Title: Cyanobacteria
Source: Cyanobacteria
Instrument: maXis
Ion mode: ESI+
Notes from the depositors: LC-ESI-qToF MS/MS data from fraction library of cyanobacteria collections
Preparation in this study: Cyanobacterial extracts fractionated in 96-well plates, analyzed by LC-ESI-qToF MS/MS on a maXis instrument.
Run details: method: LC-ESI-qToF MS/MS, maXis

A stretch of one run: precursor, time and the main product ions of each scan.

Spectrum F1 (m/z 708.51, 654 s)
158.96:64 226.95:91 243.94:69 362.92:100 383.14:86 413.27:80 430.91:97 439.20:297 440.21:134 495.26:999 496.27:296 551.32:579 552.33:174 604.61:76 607.39:144 608.40:79 609.39:79 663.45:809 664.46:383 665.45:119 705.47:73 708.51:938

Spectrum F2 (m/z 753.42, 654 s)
94.07:48 158.97:83 226.95:137 268.26:46 333.07:53 384.21:48 495.27:47 653.31:70 653.35:53 685.43:999 686.44:333 687.44:71 689.44:46 695.35:58 709.38:336 710.38:196 711.38:367 712.38:281 749.52:64 750.50:76 751.52:57 753.43:124

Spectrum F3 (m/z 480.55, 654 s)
226.95:74 229.43:74 243.30:84 256.25:61 258.27:70 263.24:70 270.31:90 272.22:81 286.31:77 345.89:86 348.08:97 421.17:88 477.44:86 480.55:999

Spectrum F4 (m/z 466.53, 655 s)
158.97:39 193.09:44 198.92:47 214.28:42 226.95:76 227.97:48 232.93:36 242.28:143 255.12:36 260.90:47 265.96:37 298.46:36 397.00:47 430.91:38 463.28:38 463.31:37 464.70:56 466.32:118 466.45:41 466.53:999 466.82:124 466.86:38

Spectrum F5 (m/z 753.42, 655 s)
138.06:52 158.97:82 209.14:57 226.95:194 279.98:52 480.95:55 566.89:80 634.90:73 684.07:53 685.44:999 685.54:54 686.44:620 687.44:121 688.44:58 709.38:201 710.39:225 711.38:147 712.38:175 726.46:72 738.69:54 753.42:215 753.50:64

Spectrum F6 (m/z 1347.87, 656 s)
174.93:26 226.95:51 227.95:30 271.05:27 387.34:31 404.58:29 430.91:27 498.91:41 568.92:27 584.32:31 685.43:999 686.44:431 687.44:89 688.44:60 689.16:27 703.44:33 843.67:31 947.09:33 1241.90:30 1343.74:29 1344.72:27 1347.87:117

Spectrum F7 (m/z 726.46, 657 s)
685.44:999 686.44:406 687.44:109 688.44:18

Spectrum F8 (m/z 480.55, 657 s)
93.11:84 144.01:100 158.97:123 197.31:90 213.20:92 226.94:105 228.28:88 242.93:92 244.94:84 257.30:82 289.27:113 298.93:84 312.09:140 343.13:92 343.22:105 371.15:109 382.82:92 413.26:109 460.96:90 477.40:92 478.46:86 480.55:999

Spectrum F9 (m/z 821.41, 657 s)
157.08:113 158.96:155 161.11:243 162.12:111 163.13:213 212.13:120 220.21:104 226.95:379 294.94:113 336.93:166 356.88:109 436.31:125 460.87:104 488.83:113 594.68:113 634.87:106 668.95:109 685.43:999 686.44:601 687.44:199 818.07:208 821.60:118

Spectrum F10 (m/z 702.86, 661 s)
136.40:41 158.96:365 226.95:902 228.95:41 295.94:49 298.91:41 362.93:391 363.94:57 371.16:47 430.91:999 431.92:109 432.92:80 493.70:52 498.90:291 499.91:100 566.89:282 567.89:100 568.90:46 634.88:106 663.46:57 699.00:76 702.86:60

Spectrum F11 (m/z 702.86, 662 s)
90.96:56 90.98:108 158.96:612 190.13:62 226.95:708 227.96:68 294.94:76 305.23:52 315.22:51 362.93:435 408.37:50 430.91:999 431.91:90 432.92:56 498.90:292 515.88:54 566.89:53 567.90:61 634.87:66 663.48:63 698.99:69 702.87:51

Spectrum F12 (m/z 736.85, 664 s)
158.96:73 199.08:71 226.95:999 242.93:85 294.94:163 306.90:70 362.93:306 421.96:73 430.91:370 463.22:81 468.89:71 498.89:198 499.92:82 521.85:79 567.88:114 626.93:71 669.19:71 669.47:74 670.99:84 734.44:70 734.78:106 736.55:117

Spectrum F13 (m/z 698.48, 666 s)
90.82:64 92.40:59 138.04:61 158.96:185 178.58:73 226.95:999 227.95:137 260.09:69 278.47:53 294.94:94 331.77:65 362.92:505 368.98:56 371.08:57 430.91:472 498.90:327 515.75:69 566.89:258 634.88:57 654.50:55 696.64:59 698.49:228

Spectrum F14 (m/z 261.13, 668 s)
119.76:65 178.99:126 180.81:56 190.98:44 216.11:49 227.83:51 234.50:56 259.03:38 259.12:67 259.15:51 261.02:69 261.13:999 261.21:66

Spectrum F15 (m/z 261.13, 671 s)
51.32:57 113.06:61 135.05:56 140.47:52 178.99:74 180.98:62 221.72:51 235.01:56 259.11:136 259.28:51 261.13:999

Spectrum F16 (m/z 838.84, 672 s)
98.27:56 158.96:159 226.95:999 227.96:70 294.94:64 362.92:226 430.91:447 431.91:83 498.90:303 500.90:75 514.88:56 566.89:467 567.89:102 568.90:56 583.88:57 634.87:398 635.88:73 702.86:635 703.86:54 704.88:94 770.86:225 838.84:87

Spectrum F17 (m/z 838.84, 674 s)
124.03:52 158.96:182 226.95:999 227.03:62 227.95:75 294.94:72 361.09:60 362.93:411 429.46:65 430.92:235 431.92:60 498.90:258 566.89:583 567.89:100 634.88:412 635.88:88 636.87:64 702.87:490 703.87:103 770.84:147 771.85:57 838.83:70

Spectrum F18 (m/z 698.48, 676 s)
158.96:314 226.95:999 227.96:136 259.13:66 287.08:73 287.97:65 289.91:69 311.30:124 360.15:68 362.93:446 430.73:70 430.91:741 498.90:246 566.89:398 634.88:243 639.29:75 665.98:79 694.45:91 694.93:70 695.39:80 698.49:193 698.57:124

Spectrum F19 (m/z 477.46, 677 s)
140.96:236 188.83:223 197.75:356 202.22:242 226.95:401 228.26:274 242.33:267 250.58:274 256.26:274 275.15:293 276.89:382 326.89:280 352.08:356 368.91:280 389.95:255 415.25:261 474.31:299 475.29:255 475.33:236 475.38:242 477.28:267 477.46:999

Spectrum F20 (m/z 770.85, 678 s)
109.06:48 158.96:145 226.95:999 227.96:64 294.94:65 362.93:355 363.93:59 367.19:54 430.91:694 431.91:75 498.90:654 499.90:54 566.89:458 567.90:64 568.90:45 634.88:407 635.88:53 636.89:77 701.40:68 702.86:230 705.33:55 770.84:65

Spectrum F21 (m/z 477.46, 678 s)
102.09:328 111.82:278 158.96:271 171.06:300 205.06:335 206.87:285 270.97:250 345.00:250 377.02:342 379.80:257 391.20:321 474.36:328 474.80:214 475.32:999 475.82:250 477.28:307 477.33:350 477.46:763 477.52:471

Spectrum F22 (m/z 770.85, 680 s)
92.98:50 93.06:50 158.96:290 226.95:999 227.95:50 248.03:49 254.99:49 282.30:51 294.94:67 362.93:181 371.16:51 430.91:289 431.92:103 498.90:267 566.89:199 567.90:62 634.88:185 645.41:73 648.34:52 702.85:48 768.72:59 770.85:71

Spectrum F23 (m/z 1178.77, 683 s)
62.83:143 226.95:999 294.94:186 362.93:316 430.91:640 442.18:96 466.23:98 498.90:141 499.89:113 501.92:98 566.89:184 634.87:184 667.82:162 705.48:105 906.84:113 1022.31:98 1042.80:256 1043.79:166 1056.93:126 1110.87:100 1141.76:113 1178.77:124

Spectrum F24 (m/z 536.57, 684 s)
52.41:72 226.95:57 227.96:54 265.96:101 271.95:69 284.29:105 285.31:54 401.87:62 401.93:61 446.89:57 472.98:71 493.57:61 496.99:59 499.39:56 520.58:75 533.36:88 533.50:109 533.57:82 533.85:64 534.49:58 534.80:66 536.58:999

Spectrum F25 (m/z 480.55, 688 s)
181.08:62 214.22:90 226.95:59 242.29:60 243.93:59 255.99:93 275.00:59 277.92:59 312.33:59 313.98:65 358.32:90 362.93:63 368.98:76 379.93:62 427.12:90 428.17:76 437.00:72 438.47:80 464.51:67 478.99:65 480.55:999 480.72:60

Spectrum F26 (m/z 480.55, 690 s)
155.34:52 195.12:52 216.92:46 226.95:61 228.24:50 254.28:45 257.30:57 298.30:53 356.38:57 410.86:54 445.41:83 477.22:59 478.30:53 478.50:65 479.05:59 480.55:999

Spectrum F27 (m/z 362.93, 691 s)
63.58:60 77.43:60 90.98:48 145.72:46 158.97:719 159.17:48 159.98:58 218.73:49 226.86:56 226.95:999 227.97:74 293.21:41 320.14:33 360.23:42 361.16:44 361.23:77 363.20:43

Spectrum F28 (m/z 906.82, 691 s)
158.97:93 226.95:999 227.95:52 274.51:59 294.94:108 362.93:260 430.92:78 437.17:51 488.88:76 498.91:97 538.26:57 540.27:50 565.23:67 566.88:85 625.27:64 634.88:281 702.87:153 770.85:321 838.84:105 886.53:55 903.56:57 904.56:70

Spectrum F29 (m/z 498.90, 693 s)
49.21:32 103.27:26 146.57:30 158.96:126 159.97:27 163.00:27 226.95:999 227.95:52 294.94:77 294.98:42 295.03:31 297.98:32 362.93:119 363.93:42 430.92:69 432.13:29 463.78:32 495.57:85 496.34:42 496.55:56 496.83:40 498.90:26

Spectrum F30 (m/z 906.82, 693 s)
131.85:79 158.96:175 160.72:69 226.95:999 294.94:220 337.20:69 362.93:454 397.90:69 430.92:188 431.92:85 458.28:69 498.90:145 499.91:90 566.89:183 634.88:230 650.49:74 702.86:381 704.89:95 770.86:187 838.84:108 904.56:73 907.05:74
